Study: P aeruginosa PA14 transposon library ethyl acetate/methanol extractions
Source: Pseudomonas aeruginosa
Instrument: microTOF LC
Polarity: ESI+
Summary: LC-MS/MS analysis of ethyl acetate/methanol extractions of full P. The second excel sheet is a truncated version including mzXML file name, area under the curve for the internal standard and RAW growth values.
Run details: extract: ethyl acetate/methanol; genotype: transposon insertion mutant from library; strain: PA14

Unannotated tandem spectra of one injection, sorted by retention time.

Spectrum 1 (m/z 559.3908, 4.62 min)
<pre>
159.0852 | 72
172.0905 | 87
245.1204 | 85
269.1840 | 70
270.1807 | 297
271.1862 | 379
272.1984 | 999
273.2018 | 140
274.1857 | 172
275.1776 | 67
288.1927 | 623
289.1881 | 95
290.1138 | 67
298.2282 | 137
</pre>

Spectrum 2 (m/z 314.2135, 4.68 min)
<pre>
146.0611 | 82
158.0578 | 155
159.0675 | 419
160.0739 | 122
162.0529 | 86
172.0759 | 225
174.0557 | 104
175.0643 | 241
176.0687 | 104
184.0730 | 231
186.0904 | 87
188.0678 | 110
198.0911 | 84
314.2114 | 999
</pre>

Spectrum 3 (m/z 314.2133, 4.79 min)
<pre>
146.0590 | 134
158.0580 | 137
159.0663 | 533
160.0699 | 98
162.0544 | 162
172.0762 | 318
175.0590 | 284
184.0747 | 387
185.0785 | 201
188.0730 | 163
198.0913 | 121
202.0826 | 109
296.1997 | 107
314.2108 | 999
</pre>

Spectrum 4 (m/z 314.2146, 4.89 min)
<pre>
146.0594 | 82
158.0606 | 59
159.0690 | 368
160.0715 | 85
172.0757 | 237
174.0563 | 63
175.0622 | 325
176.0694 | 70
184.0769 | 120
185.0782 | 90
188.0714 | 222
216.1055 | 76
312.2284 | 152
314.2120 | 999
</pre>

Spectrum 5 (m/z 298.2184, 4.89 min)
<pre>
159.0657 | 267
160.0697 | 58
168.0837 | 34
172.0758 | 195
173.0858 | 29
175.0655 | 46
184.0758 | 147
185.0812 | 146
186.0887 | 77
198.0980 | 35
210.0907 | 31
211.0977 | 58
296.1993 | 82
298.2157 | 999
</pre>

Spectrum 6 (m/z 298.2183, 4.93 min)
<pre>
159.0674 | 299
168.0818 | 43
169.0853 | 20
172.0749 | 193
183.0625 | 23
184.0768 | 222
185.0827 | 188
186.0893 | 60
198.0892 | 25
212.1087 | 28
214.1254 | 20
226.1262 | 21
296.1999 | 55
298.2172 | 999
</pre>

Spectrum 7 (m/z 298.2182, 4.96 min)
<pre>
145.0597 | 24
159.0682 | 248
160.0716 | 28
168.0789 | 42
172.0756 | 168
173.0785 | 35
184.0755 | 344
185.0840 | 158
186.0894 | 55
198.0879 | 47
210.0893 | 65
211.0980 | 24
296.2007 | 36
298.2162 | 999
</pre>

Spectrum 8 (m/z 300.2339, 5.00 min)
<pre>
145.0493 | 18
159.0676 | 484
160.0714 | 44
168.0801 | 36
172.0748 | 287
173.0801 | 64
184.0764 | 282
185.0808 | 144
186.0885 | 75
198.0911 | 31
298.2175 | 592
300.2317 | 999
</pre>

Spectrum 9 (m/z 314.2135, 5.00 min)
<pre>
146.0603 | 110
159.0672 | 277
162.0557 | 89
172.0747 | 241
174.0562 | 117
175.0615 | 314
176.0680 | 111
184.0752 | 156
186.0866 | 94
188.0714 | 225
189.0766 | 55
198.0896 | 123
312.2315 | 205
314.2112 | 999
</pre>

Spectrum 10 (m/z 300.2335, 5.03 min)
<pre>
159.0674 | 280
160.0721 | 52
168.0797 | 33
172.0746 | 187
173.0806 | 50
184.0751 | 236
185.0816 | 131
186.0872 | 50
198.0877 | 28
298.2155 | 616
300.2320 | 999
</pre>

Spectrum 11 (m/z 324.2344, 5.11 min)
<pre>
159.0645 | 308
168.0860 | 72
172.0751 | 330
182.0977 | 75
184.0748 | 410
185.0830 | 139
186.0843 | 205
190.0349 | 69
198.0911 | 462
199.0931 | 105
200.0998 | 113
213.1004 | 76
321.6954 | 73
324.2314 | 999
</pre>

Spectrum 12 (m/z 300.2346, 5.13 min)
<pre>
159.0690 | 238
160.0722 | 29
168.0812 | 22
172.0763 | 142
173.0832 | 29
184.0769 | 194
185.0824 | 124
186.0901 | 51
198.0927 | 22
298.2179 | 557
300.2337 | 999
</pre>

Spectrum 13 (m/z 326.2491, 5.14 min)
<pre>
159.0685 | 208
160.0745 | 89
168.0772 | 46
170.0565 | 38
172.0759 | 350
173.0774 | 76
182.0954 | 29
183.0680 | 33
184.0755 | 179
185.0771 | 62
198.0900 | 218
199.0957 | 65
324.2319 | 437
326.2476 | 999
</pre>

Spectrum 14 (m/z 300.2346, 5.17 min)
<pre>
130.0636 | 9
159.0683 | 218
160.0701 | 21
172.0765 | 119
173.0798 | 19
184.0770 | 105
185.0822 | 49
186.0939 | 27
187.0953 | 8
200.1098 | 8
214.1217 | 9
298.2181 | 155
300.2327 | 999
</pre>

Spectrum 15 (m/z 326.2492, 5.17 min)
<pre>
159.0680 | 259
160.0743 | 136
172.0758 | 431
173.0809 | 99
183.0679 | 58
184.0768 | 190
185.0807 | 102
186.0892 | 60
198.0915 | 185
199.0969 | 99
211.1051 | 32
214.1223 | 36
324.2334 | 528
326.2484 | 999
</pre>

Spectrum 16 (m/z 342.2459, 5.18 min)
<pre>
158.0579 | 206
159.0657 | 260
162.0602 | 102
172.0759 | 322
175.0560 | 123
184.0730 | 259
186.0574 | 171
196.0748 | 139
198.0931 | 123
200.1029 | 225
224.0973 | 104
324.2292 | 136
340.2285 | 309
342.2433 | 999
</pre>

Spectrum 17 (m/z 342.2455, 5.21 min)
<pre>
158.0602 | 116
159.0664 | 275
160.0748 | 137
172.0768 | 334
183.0627 | 99
184.0720 | 326
185.0838 | 122
198.0943 | 132
200.1059 | 116
210.0905 | 97
214.1256 | 105
324.2349 | 111
340.2289 | 336
342.2416 | 999
</pre>

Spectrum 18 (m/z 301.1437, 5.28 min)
<pre>
146.0591 | 469
159.0647 | 545
160.0757 | 484
161.0853 | 363
172.0694 | 303
184.0842 | 318
199.0852 | 515
202.0730 | 999
204.0803 | 394
217.0688 | 212
228.1035 | 515
286.2406 | 394
298.2144 | 348
299.2256 | 303
</pre>

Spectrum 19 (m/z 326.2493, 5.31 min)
<pre>
159.0669 | 123
160.0749 | 95
168.0833 | 28
172.0767 | 291
173.0816 | 83
183.0665 | 46
184.0751 | 142
185.0818 | 55
186.0943 | 48
198.0919 | 133
210.0868 | 33
212.1058 | 28
324.2328 | 327
326.2477 | 999
</pre>

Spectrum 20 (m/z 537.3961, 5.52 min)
<pre>
94.0756 | 109
121.0998 | 99
139.0960 | 70
153.1290 | 118
163.1546 | 172
166.0411 | 121
167.1434 | 93
172.1491 | 89
200.0755 | 89
283.2505 | 172
312.1313 | 73
331.1965 | 102
407.3000 | 115
537.3950 | 999
</pre>

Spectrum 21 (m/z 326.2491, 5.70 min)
<pre>
92.0650 | 37
146.0526 | 63
159.0690 | 156
172.0710 | 190
173.0869 | 44
184.0732 | 367
185.0852 | 184
186.0855 | 78
198.0973 | 32
199.0939 | 33
200.1076 | 48
309.1653 | 33
324.2158 | 40
326.2477 | 999
</pre>

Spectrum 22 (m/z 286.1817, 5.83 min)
<pre>
146.0592 | 223
147.0665 | 203
159.0693 | 126
168.0842 | 66
174.0578 | 124
175.0648 | 519
183.0714 | 86
186.0550 | 636
188.0765 | 231
189.0757 | 120
201.0866 | 128
202.0838 | 88
256.0979 | 96
286.1810 | 999
</pre>

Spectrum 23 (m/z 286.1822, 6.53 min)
<pre>
88.0733 | 94
95.0860 | 106
146.0635 | 310
172.0739 | 106
174.0601 | 213
175.0656 | 532
176.0675 | 225
184.0754 | 185
185.0776 | 122
186.0527 | 576
187.0571 | 182
202.0888 | 97
284.2956 | 241
286.1816 | 999
</pre>

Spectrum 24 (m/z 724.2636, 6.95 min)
<pre>
241.1943 | 87
333.0329 | 98
359.0488 | 60
417.1053 | 70
433.1088 | 54
627.1683 | 107
667.1971 | 186
669.1945 | 108
683.2324 | 999
684.2319 | 394
685.2347 | 451
685.4312 | 174
686.4412 | 65
721.3732 | 93
</pre>

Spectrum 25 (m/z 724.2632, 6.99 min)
<pre>
359.0435 | 56
399.0797 | 114
417.1031 | 62
427.3239 | 58
667.2021 | 126
668.2077 | 102
683.2343 | 999
684.2398 | 187
685.2303 | 355
685.4247 | 101
686.2213 | 169
686.4375 | 59
721.3687 | 56
722.3519 | 92
</pre>

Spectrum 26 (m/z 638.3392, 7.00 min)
<pre>
199.1480 | 135
216.1261 | 139
223.0508 | 491
241.0584 | 158
253.1991 | 132
271.2119 | 208
279.1261 | 274
335.1794 | 280
453.1253 | 287
454.1223 | 122
509.1847 | 999
510.1829 | 201
565.2516 | 396
621.2997 | 284
</pre>

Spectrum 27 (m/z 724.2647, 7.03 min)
<pre>
241.1991 | 50
263.0905 | 49
359.0506 | 77
385.0919 | 45
415.1180 | 109
627.1615 | 50
667.2007 | 218
668.1998 | 57
669.2062 | 110
683.2302 | 999
684.2336 | 328
685.2307 | 428
685.4328 | 71
686.2299 | 75
</pre>

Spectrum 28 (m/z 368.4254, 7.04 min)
<pre>
127.9984 | 999
184.9037 | 609
245.0303 | 536
268.2641 | 658
324.3366 | 536
352.2962 | 536
352.7150 | 999
</pre>

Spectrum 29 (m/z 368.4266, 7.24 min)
<pre>
81.0708 | 98
199.9673 | 100
268.2646 | 146
280.1801 | 55
284.2905 | 123
325.3301 | 66
366.3840 | 86
368.4253 | 999
</pre>

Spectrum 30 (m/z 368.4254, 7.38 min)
<pre>
100.0714 | 67
166.9862 | 61
199.9872 | 99
284.2874 | 192
285.3069 | 38
366.3826 | 81
368.4258 | 999
</pre>

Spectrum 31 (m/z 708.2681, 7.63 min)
<pre>
299.0240 | 58
317.0391 | 71
333.0522 | 39
383.0815 | 115
399.1134 | 48
435.1095 | 44
651.2078 | 174
653.2009 | 56
667.2366 | 999
668.2371 | 293
668.7421 | 59
669.2304 | 409
670.2322 | 85
671.2151 | 50
</pre>

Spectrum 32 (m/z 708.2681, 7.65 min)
<pre>
299.0285 | 61
315.0477 | 66
319.0277 | 42
333.0554 | 92
383.0869 | 157
651.2059 | 212
652.2013 | 40
653.2037 | 66
667.2381 | 999
668.2402 | 342
668.7366 | 57
669.2377 | 450
670.2285 | 142
708.2640 | 52
</pre>

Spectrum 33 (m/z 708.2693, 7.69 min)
<pre>
299.0130 | 92
315.0165 | 113
383.0802 | 100
415.1105 | 73
433.1213 | 111
461.0696 | 105
543.1864 | 102
651.2086 | 205
653.2178 | 87
667.2335 | 999
668.2386 | 278
669.2297 | 408
670.2452 | 79
687.2427 | 117
</pre>

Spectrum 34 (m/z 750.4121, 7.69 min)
<pre>
363.1814 | 37
469.1292 | 37
523.2009 | 37
617.5159 | 45
653.3226 | 45
667.2331 | 42
683.6050 | 38
693.3599 | 53
694.3525 | 90
709.3782 | 999
710.3798 | 533
711.3760 | 441
712.3877 | 98
750.4206 | 48
</pre>

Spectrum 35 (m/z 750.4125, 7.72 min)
<pre>
387.2066 | 69
441.3105 | 34
487.1869 | 37
617.5229 | 43
637.2758 | 33
654.3312 | 34
693.3486 | 65
694.3452 | 40
695.3488 | 76
709.3847 | 999
710.3855 | 424
711.3805 | 326
712.3853 | 140
713.3871 | 46
</pre>

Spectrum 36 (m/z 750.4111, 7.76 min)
<pre>
617.5139 | 32
631.4231 | 38
654.3157 | 36
693.3604 | 69
694.3492 | 70
695.3359 | 41
709.3838 | 999
710.3820 | 433
711.3832 | 390
712.3969 | 63
</pre>
